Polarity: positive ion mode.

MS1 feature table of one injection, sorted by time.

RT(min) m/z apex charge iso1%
9.59 182.989 3.2e1 - -
9.60 102.016 4.1e0 - -
9.61 100.512 2.4e1 - -
9.61 102.096 1.9e1 - -
9.61 156.002 5.1e0 - -
9.61 243.895 8.1e0 - -
9.61 124.961 4.1e0 - -
9.62 241.893 1.8e1 - -
9.62 139.965 9.7e0 - -
9.63 141.006 1.4e1 - -
9.63 213.893 5.1e0 - -
9.65 112.523 1.0e1 - -
9.66 113.019 1.3e1 - -
9.66 100.012 8.1e0 - -
9.66 165.994 8.1e0 - -
9.66 130.017 7.1e0 - -
9.66 236.949 6.1e0 - -
9.66 138.984 5.3e0 - -
9.67 143.967 1.9e1 - -
9.67 130.975 3.0e1 - -
9.68 184.993 1.6e1 - -
9.68 111.982 1.6e1 - -
9.70 242.890 5.1e0 - -
9.71 107.074 4.1e0 - -
9.72 155.003 3.5e1 - -
9.72 112.963 1.1e1 - -
9.72 143.969 2.2e1 - -
9.72 145.934 1.0e1 - -
9.72 101.065 6.0e0 - -
9.74 169.985 1.3e1 - -
9.75 182.992 3.4e1 - -
9.75 101.510 5.1e0 - -
9.75 130.013 5.1e0 - -
9.76 130.972 3.6e1 - -
9.78 183.090 1.6e1 - -
9.78 112.125 4.1e0 - -
9.78 102.092 1.9e1 - -
9.78 117.967 1.0e1 - -
9.78 100.018 6.1e0 - -
9.78 102.041 4.1e0 - -
9.79 128.958 4.3e1 - -
9.80 141.000 1.1e1 - -
9.80 110.520 3.0e0 - -
9.81 115.971 2.4e1 - -
9.81 114.972 6.9e0 - -
9.81 303.888 5.1e0 - -
9.82 111.526 1.3e1 - -
9.82 124.970 3.2e0 - -
9.83 241.893 2.1e1 - -
9.84 144.988 6.1e0 - -
9.87 153.986 8.1e0 - -
9.89 101.511 7.1e0 - -
9.89 112.211 3.0e0 - -
9.89 183.092 9.1e0 - -
9.90 130.975 3.2e1 - -
9.90 139.994 2.3e1 - -
9.90 111.989 2.2e1 - -
9.90 112.520 1.3e1 - -
9.90 100.014 9.1e0 - -
9.90 245.894 8.1e0 - -
9.92 117.964 1.1e1 - -
9.93 155.004 3.2e1 - -
9.93 201.013 2.7e1 - -
9.93 241.897 2.2e1 - -
9.93 460.276 1.3e1 - -
9.94 102.096 2.3e1 - -
9.94 114.977 1.3e1 - -
9.94 101.073 7.1e0 - -
9.94 241.891 2.0e1 - -
9.94 143.965 2.0e1 - -
9.94 141.003 1.5e1 - -
9.94 125.967 4.6e0 - -
9.96 130.970 3.0e1 - -
9.96 185.994 1.4e1 - -
9.96 113.018 1.1e1 - -
9.97 415.220 2.1e1 - -
9.98 143.970 1.8e1 - -
9.99 112.525 1.0e1 - -
9.99 114.016 4.1e0 - -
10.00 111.521 1.5e1 - -
10.02 155.000 3.0e1 - -
10.02 113.024 8.5e0 - -
10.02 126.961 5.1e0 - -
10.03 139.989 3.1e1 - -
10.05 141.004 1.0e1 - -
10.05 125.976 7.1e0 - -
10.05 101.044 4.1e0 - -
10.05 446.266 8.2e0 - -
10.05 346.301 6.1e0 - -
10.05 153.128 4.8e0 - -
10.06 184.987 2.1e1 - -
10.07 186.964 2.8e1 - -
10.07 114.020 5.1e0 - -
10.08 337.275 7.1e0 - -
10.08 147.977 6.1e0 - -
10.08 245.013 4.1e0 - -
10.09 112.962 7.1e0 - -
10.09 145.929 5.4e0 - -
10.09 127.978 4.1e0 - -
10.10 102.130 8.1e0 - -
10.11 109.520 4.1e0 - -
10.12 155.002 3.5e1 - -
10.12 125.971 4.1e0 - -
10.13 223.993 5.1e0 - -
10.14 107.073 5.1e0 - -
10.15 102.135 4.1e0 - -
10.16 102.096 1.7e1 - -
10.16 111.982 1.6e1 - -
10.16 659.372 2.0e1 - -
10.16 695.420 1.0e1 - -
10.16 110.521 7.1e0 - -
10.16 165.998 4.1e0 - -
10.16 101.013 4.1e0 - -
10.17 100.016 1.0e1 - -
10.17 117.968 8.1e0 - -
10.17 138.986 7.4e0 - -
10.18 143.968 1.8e1 - -
10.18 112.519 1.3e1 - -
10.18 153.992 8.1e0 - -
10.18 153.964 4.1e0 - -
10.18 102.012 4.1e0 - -
10.19 130.972 3.2e1 - -
10.19 141.001 1.5e1 - -
10.19 111.116 5.1e0 - -
10.20 699.375 2.5e1 - -
10.20 367.152 2.0e1 - -
10.21 155.002 2.7e1 - -
10.21 730.292 2.5e1 - -
10.21 497.316 2.1e1 - -
10.21 223.994 9.1e0 - -
10.22 102.034 4.1e0 - -
10.22 113.023 2.0e1 - -
10.22 460.271 1.1e1 - -
10.23 100.967 4.1e0 - -
10.24 694.410 2.1e1 - -
10.24 155.992 5.4e0 - -
10.24 140.964 5.4e0 - -
10.24 179.002 5.1e0 - -
10.25 139.989 3.5e1 - -
10.25 128.959 3.2e1 - -
10.25 112.524 1.3e1 - -
10.25 101.073 1.1e1 - -
10.26 659.372 1.8e1 - -
10.26 241.887 1.7e1 - -
10.26 367.653 6.2e0 - -
10.26 101.512 6.1e0 - -
10.27 497.323 1.6e1 - -
10.27 158.006 9.5e0 - -
10.27 100.020 6.1e0 - -
10.27 699.359 2.1e1 - -
10.27 111.525 2.1e1 - -
10.27 142.984 7.8e0 - -
10.27 259.896 6.2e0 - -
10.27 101.013 6.1e0 - -
10.28 153.985 6.1e0 - -
10.28 110.525 5.1e0 - -
10.29 112.961 1.2e1 - -
10.30 700.392 4.5e0 - -
10.32 115.970 2.4e1 - -
10.32 111.121 4.1e0 - -
10.33 659.370 1.2e1 - -
10.33 100.510 1.7e1 - -
10.33 116.978 4.1e0 - -
10.34 112.521 1.3e1 - -
10.34 144.987 8.3e0 - -
10.34 137.994 5.1e0 - -
10.36 184.988 1.4e1 - -
10.37 139.991 2.9e1 - -
10.38 111.846 3.0e0 - -
10.38 125.975 6.1e0 - -
10.38 236.959 4.1e0 - -
10.38 102.127 4.1e0 - -
10.39 354.285 8.0e0 - -
10.40 368.165 7.1e0 - -
10.41 169.985 1.3e1 - -
10.41 498.328 6.1e0 - -
10.41 124.960 4.1e0 - -
10.41 111.935 3.0e0 - -
10.43 143.965 2.1e1 - -
10.43 113.018 1.3e1 - -
10.44 101.509 5.1e0 - -
10.44 568.238 4.1e0 - -
10.44 111.983 1.0e1 - -
10.45 367.153 3.2e1 - -
10.45 155.003 2.9e1 - -
10.46 335.273 2.5e1 - -
10.46 111.527 2.3e1 - -
10.46 696.436 4.1e0 - -
10.46 156.010 4.1e0 - -
10.47 261.224 2.0e1 - -
10.47 125.983 6.1e0 - -
10.48 141.004 1.2e1 - -
10.48 705.368 4.1e0 - -
10.49 186.971 2.7e1 - -
10.49 101.077 9.1e0 - -
10.49 243.216 6.1e0 - -
10.49 101.513 6.1e0 - -
10.49 392.609 8.1e0 - -
10.49 577.299 5.1e0 - -
10.50 114.018 4.7e0 - -
